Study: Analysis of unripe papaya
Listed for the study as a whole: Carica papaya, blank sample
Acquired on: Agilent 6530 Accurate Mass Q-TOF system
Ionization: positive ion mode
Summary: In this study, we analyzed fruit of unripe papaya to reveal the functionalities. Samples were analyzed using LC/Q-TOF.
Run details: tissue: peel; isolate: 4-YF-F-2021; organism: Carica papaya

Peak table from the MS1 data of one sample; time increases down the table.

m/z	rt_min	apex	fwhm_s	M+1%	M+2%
163.129	24.81	2.1e3	13	-	-
140.955	24.81	1.5e3	11	-	-
182.980	24.85	2.0e3	12	-	-
193.157	24.86	1.3e3	2	-	-
140.954	24.86	1.4e3	3	-	-
131.930	24.87	1.7e3	40	-	-
193.153	24.87	1.3e3	6	-	-
140.957	24.88	1.3e3	5	-	-
694.139	24.88	1.3e3	18	-	-
211.168	24.88	1.3e3	9	-	-
240.130	24.89	1.3e3	16	-	-
101.072	24.91	2.0e3	39	-	-
59.054	24.91	1.6e3	5	-	-
111.984	24.91	1.2e3	36	-	-
182.980	24.94	1.5e3	4	-	-
250.177	24.94	3.0e3	16	-	-
193.155	24.94	1.4e3	6	-	-
182.979	24.97	1.5e3	2	-	-
408.309	24.99	1.3e3	6	-	-
276.281	24.99	1.3e3	4	-	-
182.976	25.02	1.5e3	2	-	-
182.981	25.02	1.5e3	2	-	-
193.150	25.04	1.6e3	2	-	-
163.131	25.09	1.9e3	3	-	-
59.053	25.11	1.4e3	8	-	-
103.956	25.11	1.3e3	27	-	-
163.129	25.13	2.4e3	9	-	-
182.980	25.13	1.6e3	4	-	-
223.063	25.14	2.3e3	37	-	-
111.984	25.16	1.2e3	29	-	-
237.112	25.17	2.4e3	6	-	-
140.956	25.18	1.6e3	19	-	-
182.975	25.19	1.4e3	4	-	-
290.268	25.22	1.3e3	3	-	-
59.052	25.23	1.4e3	5	-	-
213.999	25.23	1.3e3	5	-	-
163.130	25.25	1.9e3	9	-	-
217.107	25.32	2.5e3	67	-	-
181.122	25.32	1.5e3	5	-	-
109.944	25.33	1.4e3	31	-	-
59.053	25.34	1.4e3	11	-	-
163.132	25.37	1.5e3	1	-	-
924.014	25.37	2.4e3	21	-	-
694.141	25.37	1.4e3	18	-	-
163.130	25.40	1.7e3	2	-	-
182.976	25.43	1.7e3	6	-	-
115.078	25.43	1.2e3	1	-	-
163.130	25.50	1.8e3	22	-	-
140.956	25.50	1.3e3	9	-	-
254.139	25.51	1.9e3	6	-	-
259.093	25.52	1.8e3	2	-	-
182.980	25.54	1.3e3	4	-	-
249.204	25.55	1.6e3	6	-	-
59.055	25.58	1.5e3	3	-	-
182.980	25.61	1.7e3	4	-	-
130.159	25.61	1.2e3	3	-	-
59.056	25.62	1.3e3	3	-	-
113.963	25.63	1.4e3	63	-	-
131.930	25.63	1.4e3	50	-	-
59.055	25.64	1.3e3	13	-	-
98.963	25.71	1.2e3	5	-	-
182.977	25.71	1.4e3	10	-	-
121.139	25.72	2.4e3	21	-	-
924.015	25.76	2.1e3	21	-	-
140.958	25.76	1.4e3	3	-	-
140.954	25.78	1.6e3	4	-	-
288.293	25.80	2.2e3	1	-	-
109.944	25.81	1.3e3	6	-	-
113.963	25.81	1.2e3	19	-	-
288.289	25.82	2.0e3	3	-	-
114.091	25.84	1.3e3	19	-	-
163.133	25.84	1.7e3	5	-	-
267.194	25.84	1.2e3	2	-	-
163.130	25.89	1.6e3	3	-	-
182.979	25.90	1.5e3	3	-	-
72.938	25.94	1.3e3	18	-	-
182.979	25.97	1.6e3	9	-	-
228.198	25.98	1.6e3	2	-	-
924.014	26.00	2.2e3	21	-	-
113.963	26.02	1.3e3	23	-	-
163.131	26.03	1.8e3	19	-	-
140.957	26.05	1.3e3	8	-	-
182.973	26.08	1.3e3	2	-	-
59.055	26.08	1.2e3	9	-	-
694.141	26.13	1.2e3	10	-	-
72.937	26.16	1.2e3	19	-	-
140.957	26.17	1.3e3	3	-	-
182.978	26.19	1.7e3	20	-	-
425.134	26.22	1.9e3	5	-	-
389.184	26.22	1.2e3	5	-	-
418.221	26.23	2.4e3	5	-	-
105.069	26.23	2.3e3	5	-	-
409.161	26.23	2.6e3	6	-	-
101.070	26.23	2.3e3	4	-	-
267.125	26.24	1.3e3	4	-	-
267.121	26.24	1.7e3	4	-	-
433.240	26.24	1.4e3	5	-	-
214.252	26.26	1.6e3	9	-	-
158.155	26.33	1.2e3	2	-	-
59.054	26.36	1.3e3	8	-	-
219.173	26.36	1.3e3	4	-	-
158.153	26.36	1.4e3	16	-	-
140.957	26.37	1.3e3	22	-	-
130.158	26.37	1.2e3	7	-	-
172.169	26.40	1.9e3	6	-	-
163.131	26.42	1.8e3	8	-	-
694.137	26.45	1.3e3	9	-	-
182.975	26.46	1.5e3	2	-	-
131.930	26.46	1.3e3	8	-	-
72.938	26.48	1.3e3	11	-	-
59.056	26.50	1.4e3	4	-	-
182.979	26.50	1.5e3	10	-	-
111.984	26.51	1.2e3	3	-	-
228.195	26.52	1.7e3	17	-	-
239.130	26.53	2.9e3	2	-	-
59.058	26.56	1.5e3	2	-	-
231.249	26.58	1.4e3	3	-	-
140.954	26.60	1.3e3	4	-	-
217.108	26.62	2.4e3	6	-	-
113.963	26.65	1.3e3	12	-	-
182.972	26.66	1.3e3	2	-	-
387.178	26.68	1.2e3	5	-	-
140.956	26.69	1.3e3	5	-	-
131.930	26.70	1.5e3	19	-	-
694.140	26.71	1.2e3	21	-	-
158.153	26.71	1.4e3	7	-	-
228.196	26.72	1.4e3	3	-	-
163.131	26.74	1.9e3	24	-	-
182.978	26.74	1.5e3	7	-	-
103.956	26.77	1.2e3	12	-	-
265.103	26.80	2.0e3	7	-	-
228.195	26.81	1.7e3	7	-	-
163.130	26.83	1.3e3	1	-	-
182.973	26.83	1.3e3	2	-	-
924.014	26.84	2.1e3	21	-	-
330.264	26.86	2.6e3	4	-	-
182.978	26.87	1.5e3	4	-	-
131.932	26.94	1.2e3	4	-	-
163.131	26.97	2.3e3	9	-	-
182.978	26.99	1.7e3	9	-	-
694.141	26.99	1.3e3	21	-	-
182.974	27.01	1.5e3	3	-	-
59.056	27.02	1.4e3	22	-	-
140.957	27.03	1.2e3	6	-	-
131.930	27.04	1.3e3	5	-	-
230.246	27.05	1.4e3	5	-	-
274.273	27.15	1.2e3	8	-	-
230.247	27.16	2.0e3	23	-	-
130.158	27.16	1.2e3	30	-	-
228.195	27.17	1.8e3	23	-	-
924.015	27.18	2.1e3	21	-	-
59.058	27.20	1.4e3	7	-	-
163.132	27.21	1.5e3	4	-	-
131.930	27.21	1.4e3	31	-	-
158.080	27.22	1.3e3	5	-	-
239.129	27.25	2.7e3	8	-	-
113.963	27.27	1.2e3	12	-	-
163.131	27.29	1.5e3	2	-	-
158.081	27.30	1.2e3	16	-	-
694.139	27.31	1.2e3	9	-	-
250.999	27.32	1.3e3	5	-	-
98.983	27.33	1.9e3	7	-	-
228.197	27.33	1.4e3	9	-	-
163.130	27.34	1.7e3	4	-	-
59.057	27.35	1.5e3	12	-	-
331.001	27.36	1.9e3	3	-	-
182.975	27.36	1.7e3	9	-	-
140.958	27.38	1.4e3	3	-	-
163.132	27.39	1.6e3	6	-	-
228.194	27.39	1.2e3	2	-	-
59.058	27.40	1.4e3	11	-	-
924.015	27.41	2.2e3	9	-	-
185.112	27.48	1.5e3	6	-	-
217.143	27.49	1.8e3	5	-	-
327.009	27.50	1.5e3	6	-	-
158.153	27.51	1.3e3	11	-	-
252.125	27.54	1.4e3	4	-	-
163.130	27.54	1.8e3	8	-	-
252.122	27.54	1.6e3	5	-	-
228.195	27.57	1.4e3	1	-	-
924.015	27.57	2.3e3	11	-	-
182.977	27.57	1.6e3	4	-	-
163.133	27.57	1.6e3	2	-	-
748.035	27.57	1.2e3	16	-	-
322.222	27.60	2.5e3	6	-	-
256.226	27.60	1.3e3	11	-	-
140.959	27.60	1.2e3	4	-	-
163.131	27.65	1.8e3	6	-	-
182.975	27.65	1.5e3	7	-	-
228.195	27.65	1.4e3	6	-	-
107.071	27.67	1.6e3	7	-	-
59.057	27.69	1.4e3	15	-	-
130.158	27.71	1.2e3	28	-	-
219.195	27.72	2.0e3	5	-	-
347.169	27.73	1.2e3	5	-	-
140.958	27.73	1.3e3	11	-	-
408.308	27.73	1.3e3	4	-	-
182.977	27.76	1.3e3	3	-	-
182.974	27.79	1.2e3	2	-	-
694.141	27.82	1.2e3	14	-	-
461.272	27.83	1.9e3	4	-	-
446.252	27.84	2.7e3	5	-	-
281.135	27.84	1.4e3	5	-	-
119.085	27.84	2.5e3	5	-	-
453.167	27.84	1.7e3	5	-	-
437.192	27.85	2.9e3	5	-	-
135.081	27.86	1.3e3	4	-	-
182.979	27.89	1.4e3	2	-	-
239.128	27.89	2.9e3	41	-	-
217.146	27.91	1.5e3	4	-	-
217.143	27.91	1.5e3	6	-	-
59.057	27.91	1.5e3	9	-	-
163.132	27.93	1.8e3	12	-	-
158.080	27.93	1.2e3	7	-	-
408.309	27.94	1.3e3	2	-	-
228.195	27.94	1.6e3	20	-	-
131.929	27.94	1.4e3	22	-	-
59.055	27.99	1.4e3	3	-	-
130.158	28.00	1.4e3	16	-	-
182.975	28.01	1.3e3	4	-	-
158.968	28.04	2.2e3	15	-	-
182.974	28.06	1.2e3	1	-	-
69.070	28.07	1.9e3	5	-	-
130.129	28.07	1.3e3	4	-	-
239.132	28.08	2.5e3	6	-	-
199.168	28.09	2.7e3	6	-	-
228.195	28.09	1.6e3	6	-	-
184.004	28.09	1.3e3	6	-	-
230.247	28.09	1.6e3	37	-	-
59.058	28.10	1.5e3	18	-	-
130.157	28.11	1.7e3	6	-	-
163.131	28.12	1.9e3	16	-	-
72.938	28.16	1.3e3	5	-	-
239.128	28.17	2.5e3	1	-	-
182.972	28.20	1.4e3	5	-	-
158.081	28.22	1.4e3	26	-	-
244.226	28.23	2.6e3	5	-	-
228.195	28.25	1.6e3	7	-	-
694.141	28.27	1.4e3	19	-	-
185.097	28.31	1.2e3	5	-	-
228.197	28.33	1.4e3	1	-	-
408.307	28.33	1.4e3	19	-	-
158.967	28.34	2.9e3	12	-	-
182.973	28.37	1.3e3	9	-	-
158.971	28.39	1.7e3	2	-	-
59.056	28.39	1.2e3	1	-	-
228.195	28.40	1.6e3	27	-	-
163.130	28.42	1.6e3	10	-	-
182.976	28.47	1.4e3	3	-	-
230.246	28.48	1.4e3	8	-	-
158.968	28.50	2.5e3	8	-	-
59.058	28.50	1.7e3	38	-	-
924.014	28.58	2.1e3	21	-	-
230.247	28.60	1.3e3	9	-	-
131.929	28.62	1.3e3	46	-	-
185.094	28.65	1.3e3	5	-	-
227.168	28.65	1.2e3	3	-	-
217.180	28.67	2.2e3	2	-	-
129.127	28.70	2.1e3	6	-	-
158.968	28.71	2.3e3	11	-	-
112.120	28.72	2.5e3	6	-	-
228.195	28.74	1.5e3	8	-	-
182.975	28.75	1.2e3	2	-	-
230.246	28.76	1.4e3	11	-	-
258.278	28.77	1.4e3	7	-	-
158.081	28.78	1.3e3	24	-	-
408.310	28.79	1.2e3	3	-	-
415.210	28.81	1.7e3	4	-	-
182.973	28.83	1.3e3	2	-	-
158.968	28.84	2.1e3	7	-	-
408.310	28.85	1.3e3	4	-	-
149.025	28.86	1.8e3	5	-	-
237.114	28.87	2.0e3	2	-	-
163.131	28.88	1.9e3	29	-	-
694.140	28.89	1.4e3	9	-	-
237.111	28.89	2.0e3	3	-	-
537.302	28.91	2.4e3	5	29	-
182.970	28.92	1.3e3	4	-	-
353.267	28.94	2.7e3	5	-	-
228.197	28.94	1.5e3	5	-	-
694.142	28.95	1.4e3	11	-	-
230.247	28.95	1.3e3	6	-	-
199.163	28.97	1.5e3	2	-	-
924.016	29.00	2.2e3	21	-	-
158.967	29.01	2.1e3	21	-	-
163.132	29.01	1.6e3	1	-	-
196.106	29.02	1.2e3	5	-	-
167.071	29.03	2.2e3	7	-	-
158.970	29.04	1.7e3	2	-	-
105.034	29.05	1.2e3	8	-	-
230.249	29.05	1.2e3	2	-	-
408.307	29.06	1.5e3	11	-	-
215.163	29.07	1.8e3	4	-	-
127.111	29.07	1.3e3	6	-	-
185.099	29.08	1.2e3	4	-	-
274.272	29.08	1.2e3	3	-	-
182.973	29.09	1.3e3	7	-	-
213.147	29.16	1.3e3	5	-	-
185.094	29.17	1.2e3	2	-	-
408.308	29.19	1.3e3	12	-	-
158.153	29.21	1.3e3	43	-	-
274.273	29.22	1.2e3	7	-	-
163.130	29.23	1.7e3	21	-	-
302.233	29.23	1.3e3	12	-	-
230.247	29.23	1.3e3	19	-	-
302.228	29.23	1.3e3	2	-	-
199.168	29.23	1.4e3	6	-	-
158.966	29.25	1.9e3	2	-	-
227.163	29.26	1.2e3	3	-	-
228.195	29.26	1.8e3	20	-	-
237.184	29.28	1.8e3	8	-	-
297.081	29.29	1.6e3	9	-	-
182.969	29.29	1.4e3	3	-	-
158.966	29.33	2.0e3	2	-	-
158.968	29.35	1.8e3	7	-	-
60.045	29.35	1.4e3	21	-	-
158.081	29.35	1.4e3	35	-	-
199.167	29.38	1.3e3	16	-	-
230.248	29.39	1.7e3	12	-	-
228.198	29.39	1.4e3	4	-	-
182.971	29.41	1.3e3	5	-	-
408.308	29.41	1.6e3	9	-	-
274.272	29.41	1.4e3	9	-	-
131.929	29.42	1.3e3	13	-	-
158.967	29.43	1.9e3	6	-	-
185.093	29.43	1.4e3	2	-	-
105.034	29.45	1.6e3	6	-	-
694.140	29.45	1.4e3	20	-	-
228.194	29.46	1.8e3	21	-	-
163.131	29.51	1.8e3	11	-	-
158.081	29.53	1.3e3	6	-	-
60.045	29.55	1.3e3	20	-	-
274.272	29.56	1.4e3	8	-	-
331.339	29.59	2.6e3	5	-	-
182.973	29.59	1.5e3	3	-	-
230.250	29.60	1.2e3	2	-	-
158.081	29.61	1.4e3	4	-	-
239.127	29.65	2.6e3	4	-	-
230.247	29.66	1.5e3	12	-	-
163.131	29.69	1.6e3	19	-	-
158.081	29.69	1.4e3	15	-	-
572.434	29.70	1.3e3	10	-	-
528.409	29.72	1.3e3	31	-	-
286.310	29.72	1.3e3	5	-	-
185.097	29.73	1.3e3	2	-	-
924.010	29.73	1.8e3	4	-	-
274.272	29.74	1.4e3	7	-	-
158.967	29.75	1.8e3	12	-	-
427.315	29.76	1.3e3	5	-	-
219.196	29.79	1.8e3	6	-	-
228.195	29.80	1.6e3	16	-	-
924.015	29.80	2.5e3	21	-	-
408.308	29.82	1.2e3	21	-	-
694.141	29.82	1.5e3	21	-	-
396.329	29.83	1.3e3	7	-	-
185.095	29.84	1.4e3	5	-	-
158.970	29.85	1.7e3	2	-	-
396.333	29.85	1.2e3	5	-	-
314.283	29.86	2.1e3	6	-	-
284.186	29.86	2.2e3	6	-	-
572.435	29.86	1.2e3	20	-	-
158.967	29.87	1.7e3	12	-	-
924.014	29.87	2.3e3	21	-	-
197.097	29.88	1.6e3	4	-	-
289.142	29.88	1.6e3	5	-	-
268.162	29.88	1.5e3	5	-	-
230.250	29.89	1.3e3	3	-	-
405.302	29.89	2.0e3	6	-	-
396.331	29.91	1.6e3	4	-	-
304.296	29.93	1.3e3	2	-	-
239.131	29.93	2.0e3	1	-	-
408.305	29.94	1.3e3	5	-	-
748.540	29.97	2.3e3	7	-	-
239.128	29.98	2.7e3	11	-	-
158.083	29.98	1.3e3	7	-	-
158.079	29.99	1.4e3	3	-	-
127.111	29.99	1.2e3	4	-	-
182.968	29.99	1.3e3	10	-	-
396.332	30.01	1.6e3	18	-	-
158.153	30.01	1.4e3	22	-	-
185.095	30.03	1.5e3	1	-	-
228.198	30.04	1.4e3	3	-	-
440.354	30.05	1.7e3	2	-	-
352.305	30.05	1.5e3	13	-	-
247.227	30.05	1.4e3	21	-	-
218.210	30.06	1.2e3	2	-	-
308.277	30.07	1.3e3	11	-	-
705.518	30.07	2.6e3	7	-	-
182.969	30.07	1.4e3	2	-	-
158.968	30.08	1.9e3	10	-	-
396.328	30.08	1.3e3	2	-	-
130.159	30.09	1.9e3	58	-	-
228.195	30.09	1.4e3	3	-	-
182.968	30.11	1.6e3	6	-	-
304.299	30.12	1.2e3	31	-	-
185.095	30.15	1.5e3	9	-	-
274.273	30.15	1.3e3	5	-	-
60.045	30.19	1.2e3	11	-	-
229.143	30.21	1.8e3	5	-	-
158.081	30.21	1.5e3	12	-	-
